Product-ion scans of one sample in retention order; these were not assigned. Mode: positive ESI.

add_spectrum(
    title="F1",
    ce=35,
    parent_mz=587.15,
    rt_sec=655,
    msms={519.252: 100, 407.088: 23, 541.321: 4}
)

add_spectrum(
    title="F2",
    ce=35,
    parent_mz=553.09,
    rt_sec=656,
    msms={373.143: 100, 535.153: 44, 271.076: 43, 493.174: 35, 391.136: 29, 519.284: 28, 433.195: 10, 463.127: 6, 469.958: 5}
)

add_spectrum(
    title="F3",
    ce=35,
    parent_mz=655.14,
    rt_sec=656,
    msms={519.251: 100, 587.074: 41, 609.096: 12}
)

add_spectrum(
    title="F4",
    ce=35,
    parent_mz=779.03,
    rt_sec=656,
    msms={710.836: 100, 672.463: 85, 732.925: 49, 673.190: 31, 612.951: 29, 719.015: 22, 762.139: 22, 679.155: 18, 665.048: 17, 673.848: 16, 642.990: 14, 755.511: 12, 744.965: 10, 677.250: 8, 447.221: 6, 697.180: 6, 707.832: 5, 722.275: 5}
)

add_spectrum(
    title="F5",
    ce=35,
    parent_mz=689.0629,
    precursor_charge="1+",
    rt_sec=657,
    msms={519.246: 100, 520.322: 72, 619.380: 60, 658.399: 49, 628.378: 27, 665.984: 21, 553.243: 19, 605.714: 18, 521.295: 12, 649.483: 11, 620.201: 10, 613.452: 8, 589.261: 7, 462.167: 7, 542.291: 6, 661.072: 6, 670.249: 5, 652.271: 5}
)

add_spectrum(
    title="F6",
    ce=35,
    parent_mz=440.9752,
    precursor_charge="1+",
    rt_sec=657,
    msms={394.914: 100, 272.083: 83, 271.108: 54, 422.180: 18, 273.097: 7}
)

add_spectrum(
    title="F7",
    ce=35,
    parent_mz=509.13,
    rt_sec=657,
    msms={249.214: 100, 491.243: 11, 449.455: 8, 440.312: 6}
)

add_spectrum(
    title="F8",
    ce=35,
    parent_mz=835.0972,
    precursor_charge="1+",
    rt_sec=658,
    msms={655.154: 100, 553.110: 58, 489.053: 50, 789.359: 47, 817.167: 30, 767.266: 29, 519.232: 14, 637.126: 13, 775.032: 10, 428.902: 9, 369.049: 8, 488.440: 5, 373.097: 4}
)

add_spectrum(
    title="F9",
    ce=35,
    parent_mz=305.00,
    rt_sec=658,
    msms={287.013: 100, 142.855: 8, 227.004: 6, 245.034: 5}
)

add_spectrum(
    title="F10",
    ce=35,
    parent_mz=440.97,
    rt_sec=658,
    msms={394.988: 100, 272.221: 19, 271.213: 12}
)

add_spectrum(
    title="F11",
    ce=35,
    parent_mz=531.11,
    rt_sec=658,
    msms={249.081: 100, 513.191: 56, 424.958: 45, 484.952: 41, 305.136: 39, 470.830: 28, 271.200: 25, 463.103: 19, 495.143: 12, 291.233: 9, 394.961: 7, 410.834: 6, 484.301: 6, 407.076: 4}
)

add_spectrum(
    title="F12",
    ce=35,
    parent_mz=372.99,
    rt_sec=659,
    msms={326.938: 100}
)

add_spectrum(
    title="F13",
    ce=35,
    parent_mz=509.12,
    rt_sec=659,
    msms={249.050: 100, 440.224: 6, 491.048: 6, 283.010: 6}
)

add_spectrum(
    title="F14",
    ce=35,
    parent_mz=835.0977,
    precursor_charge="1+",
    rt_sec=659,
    msms={655.052: 100, 553.118: 85, 488.989: 49, 817.186: 29, 789.245: 22, 774.956: 13, 767.303: 11, 519.106: 10, 368.993: 7, 637.068: 7, 373.169: 6, 399.016: 6, 535.182: 6}
)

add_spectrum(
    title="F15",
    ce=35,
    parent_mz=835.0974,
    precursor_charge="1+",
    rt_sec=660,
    msms={655.132: 100, 553.109: 95, 488.964: 59, 789.213: 37, 767.301: 31, 817.077: 29, 519.119: 17, 399.111: 12, 637.071: 12, 775.043: 11, 429.028: 7, 535.221: 5, 595.000: 5, 757.169: 5, 368.863: 5}
)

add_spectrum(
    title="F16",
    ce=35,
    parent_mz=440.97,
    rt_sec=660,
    msms={394.890: 100, 271.185: 13, 272.274: 11}
)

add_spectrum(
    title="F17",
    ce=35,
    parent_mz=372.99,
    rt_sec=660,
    msms={326.957: 100}
)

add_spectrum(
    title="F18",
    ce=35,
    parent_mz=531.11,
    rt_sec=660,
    msms={249.086: 100, 484.739: 48, 424.873: 42, 513.091: 41, 305.066: 39, 271.138: 21, 470.891: 20, 462.931: 20, 291.095: 12, 495.249: 8, 287.007: 7, 394.872: 5, 407.053: 4}
)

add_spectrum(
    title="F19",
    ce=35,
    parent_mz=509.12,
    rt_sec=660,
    msms={249.059: 100, 491.231: 10, 449.454: 4, 440.173: 4}
)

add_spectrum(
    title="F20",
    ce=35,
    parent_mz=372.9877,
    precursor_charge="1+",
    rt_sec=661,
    msms={327.027: 100}
)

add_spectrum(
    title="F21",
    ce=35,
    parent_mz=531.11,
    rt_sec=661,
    msms={249.157: 100, 484.821: 56, 305.093: 46, 513.085: 39, 424.825: 34, 463.009: 22, 470.801: 20, 271.066: 16, 394.934: 7, 286.995: 6, 291.133: 6, 406.988: 5, 410.850: 5, 495.131: 4}
)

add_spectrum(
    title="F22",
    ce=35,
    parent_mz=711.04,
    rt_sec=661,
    msms={604.953: 100, 664.893: 94, 590.923: 61, 643.063: 59, 545.098: 55, 575.131: 44, 650.976: 41, 604.293: 27, 646.890: 7, 687.921: 7, 507.301: 4}
)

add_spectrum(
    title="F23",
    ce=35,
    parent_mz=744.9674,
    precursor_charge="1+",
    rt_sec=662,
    msms={684.250: 100, 714.780: 88, 711.265: 79, 654.698: 77, 705.817: 35, 725.848: 34, 684.908: 34, 603.897: 33, 534.719: 28, 677.334: 27, 601.271: 26, 699.661: 26, 728.204: 17, 587.223: 17, 698.988: 16, 612.957: 15, 729.771: 14, 527.153: 11}
)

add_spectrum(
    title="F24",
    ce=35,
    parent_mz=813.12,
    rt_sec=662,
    msms={587.165: 100, 778.883: 53, 654.472: 38, 794.847: 33, 708.399: 27, 519.065: 25, 775.911: 24, 707.491: 22, 743.313: 22, 639.058: 22, 553.346: 21, 774.065: 19, 807.896: 17, 274.233: 15, 706.224: 14, 781.056: 14, 744.807: 13, 766.797: 13}
)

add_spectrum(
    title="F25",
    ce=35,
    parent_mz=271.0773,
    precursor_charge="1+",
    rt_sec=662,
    msms={253.075: 100, 254.060: 30, 198.115: 17, 227.148: 12, 200.029: 8}
)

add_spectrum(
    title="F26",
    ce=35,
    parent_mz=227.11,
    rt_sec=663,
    msms={210.025: 100, 209.069: 31, 158.852: 21, 180.063: 9, 137.891: 8, 156.108: 5, 110.020: 5}
)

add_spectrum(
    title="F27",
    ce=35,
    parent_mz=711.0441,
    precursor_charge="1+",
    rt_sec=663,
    msms={604.876: 100, 664.960: 94, 643.132: 71, 590.949: 63, 544.990: 49, 650.885: 48, 575.011: 36, 646.801: 11, 604.242: 11, 621.028: 10, 688.153: 6, 627.282: 5, 687.333: 5, 661.329: 5, 507.103: 4}
)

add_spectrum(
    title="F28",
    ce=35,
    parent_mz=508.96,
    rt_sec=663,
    msms={249.044: 100, 440.296: 30, 283.088: 7, 441.078: 6, 474.709: 4}
)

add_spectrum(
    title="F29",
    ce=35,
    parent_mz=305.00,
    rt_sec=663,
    msms={287.100: 100, 142.898: 14, 244.983: 11, 215.022: 5}
)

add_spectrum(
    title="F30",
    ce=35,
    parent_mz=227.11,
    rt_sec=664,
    msms={210.055: 100, 209.073: 35, 158.840: 22, 179.967: 10, 156.023: 8, 137.945: 7, 110.034: 5}
)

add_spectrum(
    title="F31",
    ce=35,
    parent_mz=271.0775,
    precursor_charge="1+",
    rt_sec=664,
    msms={253.058: 100, 254.122: 31, 198.051: 16, 227.159: 11, 200.088: 6}
)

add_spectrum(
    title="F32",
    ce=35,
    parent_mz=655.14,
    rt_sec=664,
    msms={519.301: 100, 587.143: 38, 609.071: 12}
)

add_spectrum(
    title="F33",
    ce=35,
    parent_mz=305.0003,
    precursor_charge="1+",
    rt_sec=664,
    msms={287.034: 100, 142.880: 13, 245.045: 10, 215.006: 7, 227.066: 6, 184.932: 5}
)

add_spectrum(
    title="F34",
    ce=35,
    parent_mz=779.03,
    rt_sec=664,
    msms={732.879: 100, 755.405: 61, 711.372: 51, 710.757: 42, 733.506: 27, 519.148: 25, 643.242: 22, 678.750: 22, 706.892: 16, 616.922: 16, 664.338: 14, 734.357: 13, 598.142: 13, 713.291: 12, 760.933: 11, 511.965: 10, 687.356: 8, 718.875: 8}
)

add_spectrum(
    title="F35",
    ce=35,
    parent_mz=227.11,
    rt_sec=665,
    msms={210.038: 100, 209.107: 34, 158.902: 20, 179.973: 11, 137.866: 9, 156.109: 7, 110.021: 7}
)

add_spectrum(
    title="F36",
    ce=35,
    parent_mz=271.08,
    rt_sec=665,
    msms={253.064: 100, 254.132: 32, 198.028: 19, 227.163: 13, 200.091: 8}
)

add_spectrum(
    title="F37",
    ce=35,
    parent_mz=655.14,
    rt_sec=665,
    msms={519.255: 100, 587.052: 39, 609.099: 14}
)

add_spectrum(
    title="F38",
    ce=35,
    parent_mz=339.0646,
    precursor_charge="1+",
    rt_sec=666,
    msms={271.095: 100}
)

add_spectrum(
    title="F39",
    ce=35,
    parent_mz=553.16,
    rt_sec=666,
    msms={519.317: 100, 373.074: 68, 535.182: 42, 391.085: 42, 271.126: 37, 493.233: 15, 433.086: 15, 463.068: 13, 506.982: 6, 530.486: 5, 529.612: 5}
)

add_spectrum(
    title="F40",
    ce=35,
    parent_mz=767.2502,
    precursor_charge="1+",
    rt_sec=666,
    msms={519.248: 100}
)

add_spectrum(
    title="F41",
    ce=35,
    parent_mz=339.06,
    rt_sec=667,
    msms={271.108: 100}
)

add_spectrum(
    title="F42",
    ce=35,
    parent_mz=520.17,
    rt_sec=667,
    msms={271.104: 100, 272.085: 10, 253.095: 7}
)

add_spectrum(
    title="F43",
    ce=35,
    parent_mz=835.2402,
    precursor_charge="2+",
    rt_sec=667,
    msms={789.274: 100, 767.351: 54, 519.327: 14}
)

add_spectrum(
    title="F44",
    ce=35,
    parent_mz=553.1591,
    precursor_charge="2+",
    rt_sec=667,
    msms={587.043: 100, 519.286: 75, 373.058: 33, 535.086: 16, 391.168: 14, 529.523: 13, 271.130: 12, 506.955: 10, 493.182: 8, 463.059: 7, 452.974: 7}
)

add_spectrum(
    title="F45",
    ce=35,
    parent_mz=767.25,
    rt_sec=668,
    msms={519.246: 100}
)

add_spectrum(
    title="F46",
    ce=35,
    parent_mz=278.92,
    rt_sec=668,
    msms={232.907: 100, 260.872: 23}
)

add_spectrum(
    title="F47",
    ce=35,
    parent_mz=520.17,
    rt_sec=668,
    msms={271.109: 100, 272.114: 12, 253.089: 8}
)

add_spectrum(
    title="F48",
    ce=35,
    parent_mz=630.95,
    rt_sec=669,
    msms={533.031: 100, 612.956: 8}
)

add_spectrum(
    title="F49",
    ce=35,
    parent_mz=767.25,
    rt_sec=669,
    msms={519.228: 100, 668.975: 11}
)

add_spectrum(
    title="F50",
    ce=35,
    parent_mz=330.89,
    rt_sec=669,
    msms={285.001: 100}
)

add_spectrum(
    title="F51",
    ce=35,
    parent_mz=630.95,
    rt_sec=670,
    msms={533.104: 100, 613.061: 8}
)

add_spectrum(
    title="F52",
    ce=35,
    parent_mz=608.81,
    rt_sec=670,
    msms={511.025: 100}
)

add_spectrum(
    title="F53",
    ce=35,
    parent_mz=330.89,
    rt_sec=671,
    msms={284.889: 100}
)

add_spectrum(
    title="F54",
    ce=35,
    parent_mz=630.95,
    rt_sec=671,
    msms={533.126: 100, 613.046: 7}
)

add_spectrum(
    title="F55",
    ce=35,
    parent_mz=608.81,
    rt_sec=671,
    msms={510.990: 100}
)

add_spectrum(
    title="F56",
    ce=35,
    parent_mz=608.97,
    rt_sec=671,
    msms={510.994: 100, 562.678: 4}
)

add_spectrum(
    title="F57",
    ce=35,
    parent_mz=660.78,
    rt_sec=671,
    msms={562.850: 100, 642.832: 49, 611.147: 16, 644.140: 12, 413.216: 11, 637.121: 9, 612.017: 8, 624.809: 8, 544.909: 6, 614.855: 6, 249.185: 5}
)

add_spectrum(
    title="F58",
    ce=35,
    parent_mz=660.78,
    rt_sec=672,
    msms={562.923: 100, 642.914: 30, 644.208: 23, 637.408: 17, 610.953: 11, 612.068: 8, 624.902: 7, 614.906: 6, 413.167: 6, 642.172: 5, 626.482: 5, 544.941: 5}
)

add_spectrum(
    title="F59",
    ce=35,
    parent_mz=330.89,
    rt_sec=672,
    msms={284.948: 100}
)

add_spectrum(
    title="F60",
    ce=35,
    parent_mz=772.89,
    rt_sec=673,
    msms={674.999: 100, 754.843: 39, 736.956: 4}
)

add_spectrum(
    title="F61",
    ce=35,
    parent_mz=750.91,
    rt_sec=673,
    msms={652.976: 100}
)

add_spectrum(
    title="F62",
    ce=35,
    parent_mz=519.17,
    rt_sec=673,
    msms={271.094: 100, 253.115: 7}
)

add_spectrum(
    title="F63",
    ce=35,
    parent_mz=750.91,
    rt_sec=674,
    msms={683.085: 100, 732.847: 93, 653.070: 75, 704.747: 48, 741.751: 42, 742.972: 25, 728.126: 25, 603.972: 15, 634.986: 14, 692.478: 13, 555.100: 11, 505.285: 10, 696.934: 10, 701.997: 9, 714.640: 8, 674.955: 4}
)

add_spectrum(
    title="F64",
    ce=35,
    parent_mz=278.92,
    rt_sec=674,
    msms={232.816: 100, 260.867: 20}
)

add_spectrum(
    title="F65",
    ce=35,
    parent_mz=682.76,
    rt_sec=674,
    msms={636.555: 100, 664.932: 39, 614.946: 31, 590.900: 28, 592.183: 28, 666.137: 18, 578.865: 17, 651.933: 15, 583.953: 11, 659.436: 10, 511.015: 10, 593.058: 9, 536.884: 8, 533.378: 7, 595.126: 7, 546.737: 6, 622.032: 6, 663.927: 6}
)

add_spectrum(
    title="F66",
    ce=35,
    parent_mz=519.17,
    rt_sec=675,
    msms={271.114: 100, 253.165: 6}
)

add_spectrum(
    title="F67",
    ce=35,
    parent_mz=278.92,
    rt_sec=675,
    msms={232.843: 100, 260.886: 14}
)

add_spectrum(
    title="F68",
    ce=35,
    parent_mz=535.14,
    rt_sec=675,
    msms={287.103: 100, 271.154: 28}
)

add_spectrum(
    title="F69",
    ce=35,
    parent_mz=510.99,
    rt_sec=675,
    msms={493.048: 100, 391.047: 55, 464.903: 28, 413.174: 20, 271.139: 9}
)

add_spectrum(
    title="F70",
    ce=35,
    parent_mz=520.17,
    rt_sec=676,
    msms={271.106: 100, 272.104: 12, 253.109: 6}
)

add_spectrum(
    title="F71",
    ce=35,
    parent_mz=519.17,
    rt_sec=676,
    msms={271.088: 100, 253.100: 6}
)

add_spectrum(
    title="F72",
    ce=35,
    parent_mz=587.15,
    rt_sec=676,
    msms={519.257: 100}
)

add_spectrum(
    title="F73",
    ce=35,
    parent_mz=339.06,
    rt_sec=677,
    msms={271.096: 100}
)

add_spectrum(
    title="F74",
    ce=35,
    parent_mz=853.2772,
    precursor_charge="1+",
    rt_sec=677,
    msms={691.312: 100, 529.292: 30, 671.318: 29, 509.238: 14, 692.430: 7}
)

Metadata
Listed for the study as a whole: food metagenome, blank sample
Instrument: LTQ-FT (Thermo Fisher Scientific)
Sample: food: Pork hum; organism: food metagenome
Study: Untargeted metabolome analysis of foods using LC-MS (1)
